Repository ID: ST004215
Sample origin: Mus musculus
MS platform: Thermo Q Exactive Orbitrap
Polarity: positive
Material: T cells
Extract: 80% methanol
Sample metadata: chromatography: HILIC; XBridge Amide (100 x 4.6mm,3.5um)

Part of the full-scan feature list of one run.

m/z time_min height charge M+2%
132.0858 6.22 1.2e5 - -
198.1600 6.22 6.6e4 - -
484.1853 6.22 6.2e4 - -
204.1592 6.22 4.0e4 - -
142.1224 6.22 3.8e4 - -
206.1384 6.22 3.4e4 - -
171.1415 6.25 2.4e5 - -
154.1225 6.25 2.0e5 - -
132.0660 6.25 1.7e5 - -
178.1225 6.25 1.5e5 - -
200.1753 6.25 1.5e5 - -
174.1486 6.25 1.4e5 - -
201.1596 6.25 4.8e4 - -
171.1241 6.25 3.3e4 - -
116.0706 6.28 8.6e5 - -
132.0969 6.28 6.6e5 - -
261.1958 6.28 3.2e5 - -
241.2272 6.28 1.4e5 - -
171.1592 6.28 7.6e4 - -
94.0651 6.28 5.0e4 - -
171.1744 6.28 4.5e4 - -
171.1621 6.28 4.4e4 - -
158.0925 6.28 2.8e4 - -
128.0706 6.31 7.0e5 - -
357.3109 6.31 1.9e5 2 -
158.1539 6.31 1.3e5 - -
132.0806 6.31 8.8e4 - -
154.1589 6.31 3.5e4 - -
180.0765 6.31 3.1e4 - -
115.1230 6.34 4.8e4 - -
348.3057 6.37 4.0e5 2 -
185.1645 6.37 6.1e4 - -
183.1491 6.37 4.0e4 - -
304.2477 6.37 3.7e4 - -
269.2220 6.39 1.7e5 - -
153.1384 6.39 1.2e5 - -
341.2981 6.39 6.4e4 - -
175.1228 6.39 5.2e4 - -
164.1280 6.39 4.2e4 - -
114.0662 6.42 7.4e5 1 -
142.1590 6.42 3.7e5 1 -
227.1751 6.42 8.5e4 - -
350.3033 6.42 4.3e4 - -
393.2853 6.45 7.8e5 1 -
151.0712 6.45 2.1e5 - -
173.0839 6.45 1.3e5 - -
376.2586 6.45 1.2e5 - -
140.1432 6.45 6.9e4 - -
134.1174 6.45 4.7e4 - -
198.1487 6.45 3.9e4 - -
256.1750 6.45 3.5e4 - -
733.9946 6.48 1.1e5 - -
188.0917 6.48 2.8e4 - -
735.9923 6.51 9.8e4 - -
132.1241 6.51 6.5e4 - -
245.1282 6.51 6.4e4 - -
255.2067 6.51 5.1e4 - -
718.0201 6.51 4.4e4 - -
186.1277 6.51 4.1e4 - -
187.1519 6.51 3.8e4 - -
120.0928 6.51 3.7e4 - -
211.9841 6.51 3.5e4 - -
128.0707 6.53 8.4e5 - -
635.5238 6.53 1.9e5 - -
158.0963 6.53 1.4e5 - -
195.1128 6.53 7.3e4 - -
91.9663 6.53 5.4e4 - -
716.0233 6.53 4.0e4 - -
143.0637 6.53 3.6e4 - -
168.0931 6.53 3.2e4 - -
148.0425 6.53 2.9e4 - -
139.1229 6.56 3.4e5 - -
220.1329 6.56 7.7e4 - -
113.1073 6.56 4.1e4 - -
241.2035 6.59 1.8e5 - -
371.8245 6.59 7.5e4 - -
166.0791 6.59 7.5e4 - -
146.1174 6.59 3.6e4 - -
176.1181 6.59 2.8e4 - -
132.0841 6.62 1.7e5 - -
420.5504 6.62 3.5e4 - -
408.8157 6.65 1.3e5 2 -
162.1125 6.65 8.5e4 - -
166.0934 6.65 6.0e4 - -
140.0703 6.65 3.2e4 - -
104.0529 6.65 3.2e4 - -
110.0965 6.67 5.4e4 - -
720.0170 6.67 4.2e4 - -
417.5543 6.67 4.0e4 - -
265.1434 6.67 4.0e4 - -
169.1335 6.70 6.2e4 - -
658.0636 6.70 5.9e4 - -
243.1701 6.70 4.8e4 - -
114.0549 6.70 4.4e4 - -
252.1311 6.70 4.3e4 - -
739.9851 6.70 3.0e4 - -
231.1701 6.73 2.5e5 - -
871.0759 6.73 1.5e5 - -
731.9979 6.73 9.6e4 - -
217.1545 6.73 7.1e4 - -
339.0476 6.73 6.8e4 - -
713.1144 6.73 5.1e4 - -
395.0469 6.73 4.6e4 - -
324.1914 6.73 3.7e4 - -
196.1081 6.73 2.9e4 - -
203.0814 6.73 2.8e4 - -
161.0919 6.76 2.2e5 - -
132.0858 6.76 1.3e5 - -
823.0657 6.76 1.2e5 - -
257.1857 6.76 9.9e4 - -
608.0581 6.76 8.8e4 - -
660.0600 6.76 7.2e4 - -
218.1210 6.76 5.8e4 - -
729.9993 6.76 5.1e4 - -
662.0585 6.76 4.4e4 - -
216.1424 6.76 4.2e4 - -
230.0466 6.76 3.4e4 - -
170.0925 6.76 2.9e4 - -
336.0528 6.79 2.8e5 - -
553.0587 6.79 2.5e5 - -
207.1127 6.79 1.9e5 - -
283.0496 6.79 1.8e5 - -
551.0615 6.79 1.7e5 - -
817.0742 6.79 1.3e5 - -
308.2749 6.79 1.2e5 2 -
235.1521 6.79 5.4e4 - -
208.0967 6.79 5.3e4 - -
872.5719 6.79 4.5e4 1 102
338.0498 6.82 5.9e5 - -
552.0601 6.82 2.7e5 - -
874.0713 6.82 2.4e5 - -
342.0439 6.82 2.1e5 - -
821.0689 6.82 1.7e5 - -
79.0067 6.82 1.6e5 - -
497.0594 6.82 1.4e5 - -
365.3087 6.82 1.3e5 - -
555.0547 6.82 1.3e5 - -
150.1124 6.82 1.1e5 - -
723.0509 6.82 7.2e4 - -
878.0646 6.82 6.1e4 - -
328.2225 6.82 6.1e4 - -
232.0436 6.82 5.6e4 - -
337.0507 6.82 4.3e4 - -
875.5673 6.82 4.2e4 - -
206.0923 6.82 3.7e4 - -
125.0426 6.82 3.1e4 - -
707.0742 6.84 5.5e5 1 -
721.0535 6.84 3.4e5 - -
446.0534 6.84 2.6e5 1 64
875.0700 6.84 2.4e5 1 -
872.0743 6.84 2.1e5 - -
79.2286 6.84 2.1e5 - -
819.0711 6.84 1.9e5 - -
499.0565 6.84 1.9e5 - -
444.0564 6.84 1.9e5 1 -
79.4505 6.84 1.6e5 - -
79.2273 6.84 1.3e5 - -
174.1318 6.84 1.2e5 - -
79.4492 6.84 9.9e4 - -
79.0054 6.84 9.8e4 - -
556.0526 6.84 9.6e4 - -
418.5527 6.84 8.2e4 - -
78.7849 6.84 7.5e4 - -
79.6724 6.84 7.0e4 - -
442.0595 6.84 7.0e4 - -
220.1080 6.84 6.4e4 - -
825.0620 6.84 6.4e4 - -
201.0868 6.84 5.6e4 - -
326.2069 6.84 5.4e4 - -
279.1700 6.84 5.2e4 - -
389.0557 6.84 4.9e4 - -
78.7835 6.84 4.7e4 - -
715.0905 6.84 4.7e4 - -
656.0679 6.84 4.4e4 - -
365.5500 6.84 4.3e4 - -
202.1073 6.84 4.1e4 - -
148.0798 6.84 3.7e4 - -
223.1439 6.84 3.5e4 - -
259.1652 6.84 3.3e4 - -
265.1547 6.84 3.3e4 - -
250.1434 6.84 2.8e4 - -
554.0565 6.87 2.0e5 - -
550.0627 6.87 9.1e4 - -
88.0636 6.87 8.1e4 - -
604.0638 6.87 7.2e4 - -
71.0371 6.87 6.6e4 - -
869.0782 6.87 5.2e4 - -
344.0409 6.87 4.8e4 - -
167.0373 6.87 4.5e4 - -
713.1287 6.87 4.2e4 - -
223.1076 6.87 4.1e4 - -
495.0620 6.87 4.0e4 - -
341.0447 6.87 3.4e4 - -
345.0864 6.87 3.0e4 - -
340.0468 6.90 4.9e5 - -
181.0375 6.90 4.5e5 - -
285.0467 6.90 3.2e5 - -
873.0725 6.90 2.7e5 - -
287.0437 6.90 2.2e5 - -
605.0625 6.90 1.5e5 - -
607.0589 6.90 1.5e5 - -
501.0529 6.90 1.4e5 - -
606.0616 6.90 1.2e5 - -
391.0530 6.90 1.1e5 - -
393.0501 6.90 9.3e4 - -
289.0408 6.90 7.8e4 - -
609.0560 6.90 7.3e4 - -
503.0504 6.90 6.8e4 - -
603.0641 6.90 6.6e4 - -
815.0769 6.90 6.6e4 - -
450.0475 6.90 6.3e4 - -
419.5516 6.90 6.1e4 - -
358.8022 6.90 5.8e4 - -
183.0346 6.90 5.1e4 - -
245.1493 6.90 4.9e4 - -
205.1182 6.90 4.7e4 - -
209.9871 6.90 4.3e4 - -
216.1227 6.90 4.2e4 - -
199.9698 6.90 4.1e4 - -
227.0813 6.90 4.1e4 - -
715.1258 6.90 4.0e4 - -
189.0869 6.90 3.5e4 - -
312.1914 6.90 3.4e4 - -
213.0868 6.90 3.4e4 - -
73.0341 6.90 3.3e4 - -
208.0638 6.90 3.1e4 - -
229.1004 6.90 2.9e4 - -
171.0763 6.93 3.0e5 - -
227.1388 6.93 2.2e5 1 -
257.1493 6.93 1.0e5 - -
178.0610 6.93 9.1e4 - -
182.0922 6.93 8.9e4 - -
737.9884 6.93 7.8e4 - -
225.1231 6.93 7.5e4 - -
241.1544 6.93 6.6e4 - -
146.0269 6.93 6.2e4 - -
231.1125 6.93 5.7e4 - -
197.0920 6.93 5.5e4 - -
164.0453 6.93 5.5e4 - -
213.0657 6.93 4.7e4 - -
314.2070 6.93 4.2e4 - -
271.1651 6.93 4.0e4 - -
716.0224 6.93 3.9e4 - -
342.2382 6.93 3.7e4 - -
358.9792 6.93 3.4e4 - -
215.1388 6.96 3.0e5 - -
144.0654 6.96 3.0e5 - -
234.1486 6.96 2.8e5 - -
132.1191 6.96 1.4e5 - -
227.1025 6.96 1.1e5 - -
243.1337 6.96 1.1e5 - -
229.1181 6.96 1.1e5 - -
157.0606 6.96 6.2e4 - -
192.1017 6.96 4.5e4 - -
197.9727 6.96 4.3e4 - -
180.0766 6.96 4.3e4 - -
188.0917 6.96 4.0e4 - -
118.0499 6.96 3.2e4 - -
189.1232 6.98 4.3e5 - -
203.1389 6.98 4.1e5 - -
132.0660 6.98 1.7e5 - -
134.0266 6.98 1.7e5 - -
175.1076 6.98 1.6e5 - -
253.2273 6.98 1.2e5 - -
358.3008 6.98 1.1e5 - -
219.1337 6.98 1.1e5 - -
263.1387 6.98 1.1e5 - -
185.0920 6.98 1.0e5 - -
113.0345 6.98 8.9e4 - -
166.0793 6.98 7.5e4 - -
217.1181 6.98 6.9e4 - -
286.1759 6.98 6.7e4 - -
166.0932 6.98 5.9e4 - -
215.1026 6.98 5.7e4 - -
239.1388 6.98 4.1e4 - -
210.1236 6.98 3.6e4 - -
168.0930 6.98 3.4e4 - -
127.0728 7.01 3.6e5 - -
141.9989 7.01 2.3e5 - -
174.1123 7.01 2.1e5 - -
154.0862 7.01 1.6e5 - -
178.1224 7.01 1.6e5 - -
178.1337 7.01 1.1e5 - -
246.1697 7.01 9.7e4 - -
376.2580 7.01 8.9e4 - -
231.1335 7.01 8.0e4 - -
112.0505 7.01 6.4e4 - -
301.2671 7.01 5.7e4 - -
144.9819 7.01 4.6e4 - -
195.9770 7.01 4.5e4 - -
142.0864 7.01 4.3e4 - -
237.1233 7.01 4.1e4 - -
198.0104 7.01 4.0e4 - -
138.0547 7.01 3.9e4 - -
195.1492 7.01 3.5e4 - -
186.0873 7.01 3.3e4 - -
216.0976 7.04 1.6e5 - -
358.2066 7.04 5.7e4 - -
185.1283 7.07 4.2e5 1 -
233.1494 7.07 9.7e4 - -
152.0707 7.07 7.4e4 - -
176.1645 7.07 6.5e4 - -
191.1025 7.07 5.6e4 - -
169.0607 7.07 4.4e4 - -
242.1860 7.07 4.3e4 - -
218.1384 7.07 3.8e4 - -
154.0609 7.07 3.5e4 - -
237.1958 7.10 1.6e5 - -
158.0810 7.10 1.1e5 - -
314.1803 7.10 1.1e5 - -
351.2928 7.10 1.0e5 - -
344.7826 7.10 1.0e5 - -
160.1329 7.10 9.7e4 - -
359.3412 7.10 8.8e4 - -
230.2111 7.10 8.0e4 - -
393.1728 7.10 7.7e4 - -
319.1352 7.10 5.8e4 - -
404.2056 7.10 5.2e4 - -
313.2481 7.10 4.2e4 - -
137.0459 7.10 4.0e4 - -
126.0741 7.10 3.9e4 - -
288.2530 7.10 3.5e4 - -
299.2324 7.12 1.7e5 - -
316.1749 7.12 1.4e5 - -
365.8075 7.12 6.1e4 - -
206.1749 7.12 5.7e4 - -
183.0764 7.12 4.7e4 - -
115.1230 7.12 4.5e4 - -
344.2852 7.12 3.6e4 - -
184.1332 7.12 3.6e4 - -
257.2220 7.15 3.9e5 1 -
335.1049 7.15 2.2e5 - -
271.2377 7.15 1.9e5 - -
203.1024 7.15 1.6e5 - -
132.0845 7.15 1.3e5 - -
253.1908 7.15 8.6e4 - -
132.0811 7.15 8.2e4 - -
186.1123 7.15 4.8e4 - -
175.1188 7.15 2.9e4 - -
124.0393 7.18 3.8e5 - -
353.1158 7.18 3.1e5 1 -
379.8217 7.18 2.6e5 2 -
275.1098 7.18 1.8e5 - -
172.0966 7.18 1.7e5 - -
270.1543 7.18 1.6e5 - -
329.2794 7.18 1.0e5 - -
330.2696 7.18 9.3e4 - -
241.0580 7.18 7.8e4 - -
168.9486 7.18 4.8e4 - -
311.2324 7.18 4.6e4 - -
228.1955 7.18 3.9e4 - -
152.0473 7.18 3.2e4 - -
187.1440 7.18 3.0e4 - -
132.0971 7.21 6.5e5 - -
150.9766 7.21 4.1e5 - -
322.7879 7.21 3.1e5 2 -
166.9506 7.21 2.9e5 - -
269.2221 7.21 2.5e5 1 -
291.0835 7.21 1.6e5 - -
135.0027 7.21 1.6e5 - -
160.0966 7.21 1.2e5 - -
359.3087 7.21 1.2e5 - -
216.1591 7.21 9.8e4 - -
289.1864 7.21 8.4e4 - -
201.1232 7.21 7.4e4 - -
206.1384 7.21 6.4e4 - -
644.5681 7.21 5.2e4 - -
256.2017 7.21 5.2e4 - -
190.1266 7.21 5.1e4 - -
156.0654 7.21 4.7e4 - -
244.1180 7.21 4.1e4 - -
214.1435 7.21 4.0e4 - -
373.8071 7.21 4.0e4 - -
231.1239 7.21 3.9e4 - -
227.2115 7.21 3.7e4 - -
398.2403 7.21 3.2e4 - -
229.1909 7.21 3.0e4 - -
393.2853 7.23 7.7e5 1 -
372.8138 7.23 2.5e5 2 -
190.1436 7.23 1.6e5 - -
241.1906 7.23 7.1e4 - -
202.1436 7.23 6.6e4 - -
285.1802 7.23 5.8e4 - -
184.1079 7.23 5.2e4 - -
283.2012 7.23 4.5e4 - -
256.1748 7.23 3.9e4 - -
152.9748 7.23 3.4e4 - -
165.1135 7.23 3.4e4 - -
135.1013 7.23 3.3e4 - -
123.0791 7.23 3.3e4 - -
267.2065 7.23 3.0e4 - -
552.6071 7.23 3.0e4 - -
153.1384 7.23 2.8e4 - -
255.2064 7.26 2.7e5 1 -
242.0996 7.26 2.4e5 - -
359.7792 7.26 2.3e5 2 -
258.0735 7.26 1.7e5 - -
174.1488 7.26 1.5e5 - -
278.1706 7.26 1.2e5 - -
302.2747 7.26 1.0e5 - -
